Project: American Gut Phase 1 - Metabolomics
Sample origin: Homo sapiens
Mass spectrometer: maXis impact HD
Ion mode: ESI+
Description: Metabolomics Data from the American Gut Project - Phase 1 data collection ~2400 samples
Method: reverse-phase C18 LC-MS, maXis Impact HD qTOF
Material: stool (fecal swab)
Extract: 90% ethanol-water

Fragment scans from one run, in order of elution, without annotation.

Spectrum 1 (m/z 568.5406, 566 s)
566.568;46.6
566.293;12.9
565.560;68.1
565.496;10.1
551.419;8.6
550.569;8.0
550.519;12.6
548.604;7.7
533.518;6.8
523.341;9.2
511.504;7.7
328.317;8.3
327.343;20.3
311.314;67.5
310.311;100.0
310.147;7.4
309.327;23.6
301.291;14.4
300.298;16.3
299.306;23.0
298.280;19.9
283.279;15.0
282.830;10.7
282.278;94.5
281.348;8.0
281.295;26.7
264.267;26.7
256.266;7.1
243.041;7.4
235.213;7.4
133.089;7.1
131.104;12.9
109.015;9.2
99.116;7.1
86.099;9.2
81.023;9.2

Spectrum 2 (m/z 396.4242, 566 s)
396.419;100.0
394.348;5.4
394.201;5.4
379.317;7.9
377.325;4.3
323.123;8.2
299.146;7.9
297.182;5.6
289.129;4.1
284.819;7.4
226.959;8.7
150.103;5.4
144.133;13.0
133.089;5.6
99.079;8.7
95.017;9.5
89.060;6.1
85.106;6.4

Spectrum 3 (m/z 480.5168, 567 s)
480.517;100.0
478.990;5.2
467.313;6.8
465.378;8.0
438.393;6.8
423.464;5.9
352.806;4.9
314.219;7.7
311.146;6.2
296.299;5.9
292.213;5.9
285.811;5.6
284.175;5.2
257.270;5.6
256.271;5.9
249.973;5.2
241.905;10.2
237.019;10.8
229.239;9.3
228.236;4.9
174.055;8.3
165.093;10.5
124.935;7.7
115.057;6.2
98.983;12.7

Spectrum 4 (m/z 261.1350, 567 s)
259.089;47.2
233.140;47.2
210.115;45.3
203.113;45.3
202.062;45.3
201.133;47.2
189.093;39.6
90.978;100.0

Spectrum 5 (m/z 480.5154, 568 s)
480.518;100.0
478.336;3.4
472.086;5.4
445.788;7.4
436.967;3.4
421.252;3.2
414.843;7.2
359.218;4.8
343.005;6.2
341.159;5.0
320.930;4.2
311.131;8.2
291.209;3.6
285.820;3.8
284.295;3.6
257.266;3.8
256.274;5.8
250.105;5.8
231.144;6.2
228.226;5.0
192.144;4.4
190.900;5.0
173.008;5.4
168.044;7.2
124.937;6.6
123.113;6.2
98.986;5.0
89.059;7.2

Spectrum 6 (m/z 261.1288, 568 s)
261.131;100.0
259.277;3.8
241.282;8.9
220.869;6.8
208.133;4.0
174.100;6.6
170.069;4.9
162.998;5.6

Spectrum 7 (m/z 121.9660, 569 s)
121.966;100.0
103.954;5.0
83.060;6.4
80.939;4.5

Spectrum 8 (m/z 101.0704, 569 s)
101.499;2.9
101.392;1.6
101.103;2.8
101.072;100.0
100.075;11.5

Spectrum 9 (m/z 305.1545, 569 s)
305.155;100.0
303.190;5.7
303.141;13.3
259.107;7.6
228.093;5.2
226.107;5.5
221.046;11.7
213.246;5.7
212.242;13.3
170.032;4.4
155.963;5.2
138.905;7.3
91.054;22.7

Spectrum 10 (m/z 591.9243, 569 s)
590.380;19.8
590.075;18.6
589.663;14.5
589.556;39.5
589.389;58.2
589.247;12.2
588.548;100.0
588.406;38.4
583.911;14.5
575.473;12.2
552.999;12.8
544.912;15.1
523.191;15.7
448.262;16.3
425.257;16.3
382.343;12.2
340.351;12.2
315.217;14.5
310.315;50.6
309.333;22.1
291.208;16.9
284.283;16.9
271.185;14.0
259.010;12.2
258.885;15.7
257.232;12.2
255.231;15.1
255.161;13.4
227.203;27.3
182.953;14.0
181.161;16.9
165.057;18.0
142.958;16.3
117.094;23.8
90.974;15.1

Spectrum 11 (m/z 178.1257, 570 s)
178.123;100.0
152.080;5.5
137.085;8.1
119.083;10.4
119.048;20.5

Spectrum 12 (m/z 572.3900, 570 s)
572.386;100.0
570.732;5.0
570.575;7.2
570.460;9.1
570.416;16.0
569.574;16.6
569.315;3.8
566.773;3.8
553.435;11.0
552.549;5.2
540.278;4.8
512.732;5.2
510.966;4.3
505.126;3.8
482.268;3.6
447.914;5.9
445.271;3.4
371.238;3.4
371.024;4.0
313.295;4.3
301.297;12.6
287.147;4.0
271.238;3.6
255.224;4.0
227.199;4.0
209.039;4.7
186.125;4.8
171.172;3.6
133.088;3.8
125.092;5.2
93.071;4.5
87.979;4.8
87.044;12.8
83.084;4.5

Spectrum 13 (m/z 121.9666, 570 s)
122.123;6.3
122.097;4.3
122.069;5.4
121.966;100.0

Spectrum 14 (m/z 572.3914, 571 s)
572.392;100.0
570.551;8.7
570.448;18.1
569.709;5.4
569.550;15.5
569.330;10.5
569.303;8.9
561.403;5.4
555.462;4.1
535.236;4.3
523.862;4.6
514.532;4.8
436.410;5.2
427.228;6.5
357.338;5.5
354.337;7.6
352.804;4.3
336.237;5.2
322.155;5.4
300.290;8.7
287.181;4.6
284.303;6.8
283.253;5.4
264.159;5.4
260.138;4.6
252.838;5.4
250.857;5.2
227.186;4.6
221.074;4.6
198.994;4.4
177.170;4.1
80.954;5.4

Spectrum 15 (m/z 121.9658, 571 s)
121.966;100.0
83.058;3.8

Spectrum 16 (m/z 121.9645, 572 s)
121.966;100.0
107.063;5.7

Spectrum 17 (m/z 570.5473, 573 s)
570.550;85.1
568.870;5.2
568.564;100.0
568.498;5.6
568.361;6.4
567.531;5.0
567.383;5.4
553.548;5.2
552.541;23.0
536.535;5.4
534.519;11.8
518.532;5.8
508.273;11.0
503.285;5.4
485.960;4.8
428.874;7.0
401.002;5.2
389.283;6.0
371.230;11.2
319.140;4.6
302.295;6.8
301.289;8.9
300.293;11.4
285.295;11.0
284.297;4.6
283.279;6.0
282.277;12.6
266.281;18.2
265.984;4.6
255.289;6.8
254.285;5.0
240.935;6.0
178.006;7.2
169.030;4.8
123.117;15.1
87.041;6.8

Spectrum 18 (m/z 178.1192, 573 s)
178.121;100.0
160.115;5.5
151.053;8.2
149.934;6.4
135.089;8.2
119.050;12.8

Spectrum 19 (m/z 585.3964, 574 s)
583.619;45.6
583.508;87.0
583.440;37.0
583.395;100.0
582.867;89.2
582.574;63.0
582.536;80.4
582.360;87.0
581.425;37.0
559.351;56.5
559.014;34.8
547.495;34.8
523.008;45.6
419.779;50.0
284.825;69.6
264.269;34.8
227.201;63.0
199.131;84.8
190.904;37.0
183.174;50.0
177.107;60.9
168.113;76.1
131.070;63.0
87.045;65.2
81.071;67.4

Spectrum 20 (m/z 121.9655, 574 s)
122.072;11.2
121.966;100.0
121.942;5.0

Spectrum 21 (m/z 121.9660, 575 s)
121.967;100.0
103.959;3.1

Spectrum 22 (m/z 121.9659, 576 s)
122.095;14.1
122.070;23.0
121.966;100.0
121.941;10.2

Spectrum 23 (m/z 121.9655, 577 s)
121.965;100.0
106.067;6.2
106.053;4.8
104.022;3.2
93.044;3.6
79.056;5.0

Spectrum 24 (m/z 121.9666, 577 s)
121.967;100.0
106.078;5.5
83.059;6.8

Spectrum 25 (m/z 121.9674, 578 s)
121.966;100.0
79.054;3.2

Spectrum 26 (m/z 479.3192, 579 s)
479.325;100.0
476.351;4.0
476.290;3.2
465.339;3.2
437.377;3.4
436.354;3.4
431.355;2.7
423.955;3.7
380.357;5.7
366.809;4.6
329.140;5.6
311.138;6.2
268.182;4.6
267.177;7.3
231.038;4.9
177.117;4.6
168.038;7.9
167.069;3.9
165.057;3.5
148.122;3.5
140.974;2.7
137.053;3.4
134.088;4.0
98.986;14.5

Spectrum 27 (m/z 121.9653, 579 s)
122.098;5.7
121.965;100.0
121.104;3.9

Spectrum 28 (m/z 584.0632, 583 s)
584.063;100.0
582.369;86.7
582.318;19.9
581.468;11.9
581.275;41.2
579.495;11.1
576.691;11.1
543.025;14.6
523.597;10.6
522.241;12.4
496.047;10.2
491.127;10.2
479.323;20.4
467.303;11.9
420.775;9.7
419.010;15.9
416.279;10.6
403.353;11.1
372.166;15.9
357.152;12.8
353.235;14.6
311.293;19.9
311.127;10.2
283.283;15.9
243.847;11.1
222.152;14.6
215.143;29.6
186.123;13.3
185.150;10.6
184.892;10.6
184.130;13.7
149.088;10.6
148.094;16.8
80.949;9.7

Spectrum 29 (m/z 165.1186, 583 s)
149.081;15.0
148.088;15.5
125.080;10.1
124.088;100.0
123.054;4.3
101.930;5.8
84.043;5.4
83.058;6.5

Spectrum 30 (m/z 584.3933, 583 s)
582.877;85.5
582.441;20.0
582.372;100.0
582.233;27.3
581.685;43.6
581.237;30.0
550.955;24.5
537.539;25.5
535.031;21.8
523.233;20.0
514.870;26.4
474.312;54.6
413.216;26.4
360.910;27.3
321.857;21.8
312.308;30.0
305.159;21.8
299.868;27.3
264.972;21.8
258.895;20.0
222.197;23.6
186.125;26.4
178.122;30.9
170.030;31.8
167.072;27.3
116.998;21.8
115.075;23.6
87.042;28.2
81.032;45.4

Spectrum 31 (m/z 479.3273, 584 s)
479.328;100.0
477.271;2.1
476.391;3.2
460.349;3.3
451.222;2.8
436.366;4.1
431.355;8.0
422.183;2.8
419.253;3.1
355.250;3.5
333.111;3.2
311.145;2.9
303.113;4.4
283.175;3.5
267.176;6.4
250.966;2.1
228.267;3.2
222.178;3.3
156.075;3.7
98.984;15.1
97.099;4.1

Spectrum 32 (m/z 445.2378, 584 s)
445.240;67.5
443.337;100.0
443.297;24.6
442.450;6.6
442.384;6.3
406.986;5.0
399.238;26.2
378.973;6.9
371.231;6.3
341.024;7.9
332.945;5.4
286.805;6.6
206.892;6.6
195.014;6.6
168.038;6.3
148.009;6.0
137.086;6.9
101.074;8.2

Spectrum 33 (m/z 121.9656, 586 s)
121.965;100.0
107.073;3.0

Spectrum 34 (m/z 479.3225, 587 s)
479.326;100.0
476.316;5.4
475.730;7.9
460.997;4.7
459.269;4.7
435.360;7.4
433.396;6.4
431.359;3.9
334.996;5.9
325.258;7.1
311.136;14.0
271.205;4.7
233.998;5.7
226.952;4.2
224.973;3.9
218.921;5.7
209.016;6.7
177.106;6.7
130.943;8.6
112.090;7.4
98.982;16.7

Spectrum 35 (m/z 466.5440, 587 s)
464.532;45.9
464.253;64.8
463.825;48.6
459.684;45.9
423.337;67.6
422.366;59.5
421.356;67.6
367.325;43.2
341.114;43.2
340.241;59.5
325.992;100.0
314.992;56.8
277.186;56.8
272.159;48.6
270.319;70.3
239.084;78.4
190.001;62.1
136.042;51.3
104.005;67.6
81.069;89.1

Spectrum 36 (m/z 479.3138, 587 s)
476.406;25.6
476.303;37.8
474.371;21.1
462.503;31.1
433.346;36.7
376.169;31.1
367.118;17.8
366.282;20.0
336.237;27.8
313.047;21.1
312.140;23.3
311.139;100.0
285.182;24.4
245.124;37.8
184.874;23.3
124.933;76.6
120.054;27.8

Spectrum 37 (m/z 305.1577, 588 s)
305.156;100.0
303.273;3.9
303.226;5.2
265.097;5.3
213.232;3.2
212.228;4.2
171.028;4.4
157.064;3.5
113.058;6.4
92.061;5.9
91.053;8.5
90.978;3.2
87.974;5.3

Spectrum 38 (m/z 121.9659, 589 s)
122.096;11.1
122.080;6.1
122.062;4.9
121.966;100.0

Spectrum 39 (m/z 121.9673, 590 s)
121.965;100.0
106.052;2.9
94.066;3.5

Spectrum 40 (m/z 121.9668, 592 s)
122.094;8.6
122.069;9.4
121.966;100.0
